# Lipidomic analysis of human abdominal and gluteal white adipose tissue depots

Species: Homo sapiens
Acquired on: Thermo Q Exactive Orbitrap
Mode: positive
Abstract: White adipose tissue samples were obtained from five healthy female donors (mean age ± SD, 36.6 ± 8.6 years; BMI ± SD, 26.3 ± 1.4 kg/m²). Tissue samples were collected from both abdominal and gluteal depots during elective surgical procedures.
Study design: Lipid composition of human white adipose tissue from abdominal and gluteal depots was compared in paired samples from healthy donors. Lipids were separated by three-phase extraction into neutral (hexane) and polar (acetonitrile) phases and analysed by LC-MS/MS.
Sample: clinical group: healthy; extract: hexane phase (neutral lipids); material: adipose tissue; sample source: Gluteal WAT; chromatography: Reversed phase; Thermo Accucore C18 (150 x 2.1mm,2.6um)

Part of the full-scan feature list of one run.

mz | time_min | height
351.2538 | 1.93 | 3.3e4
302.1971 | 1.93 | 3.1e4
444.3328 | 1.97 | 9.0e4
400.3067 | 1.97 | 7.5e4
386.2904 | 1.97 | 6.9e4
732.5492 | 1.97 | 6.7e4
486.8689 | 1.97 | 6.0e4
388.3067 | 1.97 | 3.9e4
688.5229 | 2.02 | 1.1e5
696.5795 | 2.02 | 5.0e4
275.2012 | 2.02 | 3.8e4
370.1294 | 2.02 | 3.6e4
768.6358 | 2.02 | 3.5e4
644.4958 | 2.06 | 1.7e5
356.2789 | 2.06 | 6.0e4
774.5504 | 2.06 | 5.5e4
766.5336 | 2.06 | 4.6e4
825.7748 | 2.06 | 3.9e4
262.9266 | 2.06 | 3.8e4
600.4694 | 2.11 | 3.0e5
418.8812 | 2.11 | 1.1e5
722.5066 | 2.11 | 9.7e4
586.5427 | 2.11 | 5.0e4
367.8836 | 2.11 | 4.4e4
440.3188 | 2.11 | 3.9e4
508.3700 | 2.11 | 3.8e4
305.2692 | 2.11 | 3.2e4
678.4805 | 2.15 | 1.8e5
904.6227 | 2.15 | 5.2e4
388.2701 | 2.15 | 4.5e4
482.8570 | 2.15 | 3.9e4
310.2236 | 2.15 | 3.6e4
556.4433 | 2.20 | 4.5e5
634.4543 | 2.20 | 4.1e5
340.2490 | 2.20 | 9.8e4
368.2804 | 2.20 | 9.7e4
416.3017 | 2.20 | 3.8e4
552.3952 | 2.20 | 3.6e4
590.4279 | 2.24 | 8.2e5
512.4172 | 2.24 | 6.9e5
279.1963 | 2.24 | 8.0e4
376.2711 | 2.24 | 4.1e4
468.3909 | 2.28 | 1.1e6
425.2157 | 2.28 | 8.0e5
403.2337 | 2.28 | 7.4e5
448.2919 | 2.28 | 4.2e5
329.1602 | 2.28 | 1.2e5
258.2436 | 2.28 | 5.5e4
325.2737 | 2.28 | 3.8e4
420.3331 | 2.33 | 6.9e5
642.4720 | 2.33 | 1.1e5
379.8568 | 2.33 | 7.3e4
656.5834 | 2.33 | 4.4e4
252.2176 | 2.33 | 4.3e4
596.4387 | 2.37 | 1.4e6
424.3644 | 2.37 | 1.3e6
509.3894 | 2.37 | 4.0e5
376.3069 | 2.37 | 2.7e5
323.2224 | 2.37 | 1.8e5
369.2646 | 2.37 | 9.5e4
507.3313 | 2.37 | 7.1e4
485.3478 | 2.37 | 6.9e4
592.3739 | 2.37 | 3.6e4
374.0640 | 2.37 | 3.5e4
557.3682 | 2.37 | 3.4e4
380.3380 | 2.42 | 8.4e5
553.4160 | 2.42 | 4.5e5
363.3112 | 2.42 | 2.5e5
441.3220 | 2.42 | 2.0e5
486.3801 | 2.42 | 2.0e5
463.3042 | 2.42 | 8.4e4
304.8964 | 2.42 | 7.7e4
549.3813 | 2.42 | 5.1e4
862.7873 | 2.42 | 4.6e4
263.1649 | 2.42 | 3.5e4
329.2805 | 2.46 | 1.2e5
293.2482 | 2.46 | 7.6e4
458.3350 | 2.46 | 6.4e4
376.3254 | 2.46 | 5.0e4
420.8253 | 2.46 | 4.0e4
397.2959 | 2.51 | 5.7e5
336.3115 | 2.51 | 3.6e5
442.3538 | 2.51 | 3.0e5
340.2492 | 2.51 | 2.1e5
419.2778 | 2.51 | 1.4e5
368.2804 | 2.51 | 1.2e5
271.1547 | 2.51 | 9.6e4
686.4975 | 2.51 | 9.0e4
528.4263 | 2.51 | 5.3e4
372.0669 | 2.51 | 4.2e4
261.1119 | 2.51 | 3.8e4
398.3275 | 2.55 | 4.7e5
307.1911 | 2.55 | 3.4e5
729.5211 | 2.55 | 2.8e5
861.6000 | 2.55 | 6.5e4
305.2475 | 2.55 | 3.8e4
388.2623 | 2.59 | 1.5e6
552.4123 | 2.59 | 1.4e6
508.3860 | 2.59 | 1.3e6
640.4649 | 2.59 | 1.2e6
464.3597 | 2.59 | 1.1e6
597.4420 | 2.59 | 4.6e5
772.5441 | 2.59 | 4.1e5
375.2513 | 2.59 | 2.7e5
326.2696 | 2.59 | 1.1e5
360.3116 | 2.59 | 5.3e4
354.3011 | 2.59 | 4.9e4
287.1492 | 2.59 | 4.9e4
320.3166 | 2.59 | 4.9e4
838.7497 | 2.59 | 4.3e4
331.2250 | 2.64 | 1.9e5
554.4192 | 2.64 | 9.1e4
517.3947 | 2.64 | 4.2e4
300.2540 | 2.64 | 4.0e4
311.2952 | 2.68 | 3.1e5
356.3532 | 2.68 | 1.2e5
299.2224 | 2.73 | 1.3e5
706.4548 | 2.73 | 9.8e4
450.3223 | 2.73 | 6.7e4
400.2554 | 2.73 | 4.8e4
252.2177 | 2.73 | 4.3e4
728.5177 | 2.77 | 7.0e5
377.3106 | 2.77 | 6.2e4
312.2254 | 2.77 | 4.4e4
505.1289 | 2.77 | 4.4e4
258.2071 | 2.77 | 4.2e4
388.3065 | 2.77 | 3.9e4
408.2311 | 2.82 | 3.3e5
363.1728 | 2.82 | 9.2e4
252.0508 | 2.82 | 8.3e4
428.3382 | 2.82 | 8.0e4
336.1294 | 2.82 | 4.2e4
825.7748 | 2.86 | 4.2e4
271.1909 | 2.86 | 4.2e4
463.1320 | 2.91 | 2.0e5
690.4590 | 2.91 | 1.1e5
508.1901 | 2.91 | 9.2e4
624.4428 | 2.91 | 7.2e4
384.3118 | 2.91 | 5.3e4
356.2790 | 2.91 | 4.2e4
479.2630 | 2.91 | 4.1e4
508.3697 | 2.91 | 3.8e4
480.1588 | 2.95 | 1.1e5
602.4287 | 2.95 | 9.7e4
386.2905 | 2.95 | 7.9e4
297.0832 | 2.95 | 5.8e4
485.1141 | 2.95 | 5.0e4
586.5426 | 2.95 | 4.5e4
570.4588 | 2.99 | 3.9e5
323.2225 | 2.99 | 1.7e5
536.3902 | 2.99 | 1.3e5
544.3863 | 2.99 | 1.3e5
311.1861 | 2.99 | 1.0e5
601.5245 | 2.99 | 5.1e4
267.1600 | 2.99 | 4.4e4
448.3642 | 2.99 | 4.1e4
604.4435 | 3.04 | 2.8e5
359.3722 | 3.04 | 1.2e5
580.9186 | 3.04 | 7.7e4
640.5877 | 3.04 | 5.6e4
646.4555 | 3.04 | 5.2e4
838.7507 | 3.04 | 3.5e4
527.4361 | 3.08 | 1.5e5
289.2745 | 3.08 | 1.4e5
624.9447 | 3.08 | 6.2e4
306.3007 | 3.08 | 5.8e4
560.4174 | 3.13 | 4.6e5
500.3599 | 3.13 | 1.4e5
470.3516 | 3.13 | 1.1e5
411.1731 | 3.13 | 9.3e4
456.2314 | 3.13 | 6.6e4
360.3634 | 3.13 | 5.0e4
668.4688 | 3.13 | 4.9e4
334.3041 | 3.13 | 4.6e4
275.2013 | 3.13 | 4.2e4
358.3688 | 3.17 | 4.9e5
380.3381 | 3.17 | 4.5e5
363.3112 | 3.17 | 1.8e5
790.5904 | 3.17 | 9.1e4
491.1132 | 3.17 | 7.8e4
492.8667 | 3.17 | 6.8e4
703.5415 | 3.17 | 6.0e4
465.3629 | 3.22 | 3.1e5
330.3374 | 3.22 | 2.0e5
536.8926 | 3.22 | 7.8e4
261.2221 | 3.22 | 5.9e4
314.3424 | 3.22 | 5.5e4
358.2957 | 3.22 | 4.5e4
516.3912 | 3.26 | 7.0e5
482.4065 | 3.26 | 6.4e5
319.2850 | 3.26 | 5.4e5
336.3115 | 3.26 | 5.0e5
311.2570 | 3.26 | 1.2e5
341.2694 | 3.26 | 1.1e5
514.8796 | 3.26 | 6.5e4
372.3481 | 3.26 | 5.6e4
504.3215 | 3.26 | 5.3e4
513.0963 | 3.26 | 5.0e4
284.3319 | 3.31 | 8.7e5
350.3274 | 3.31 | 3.7e5
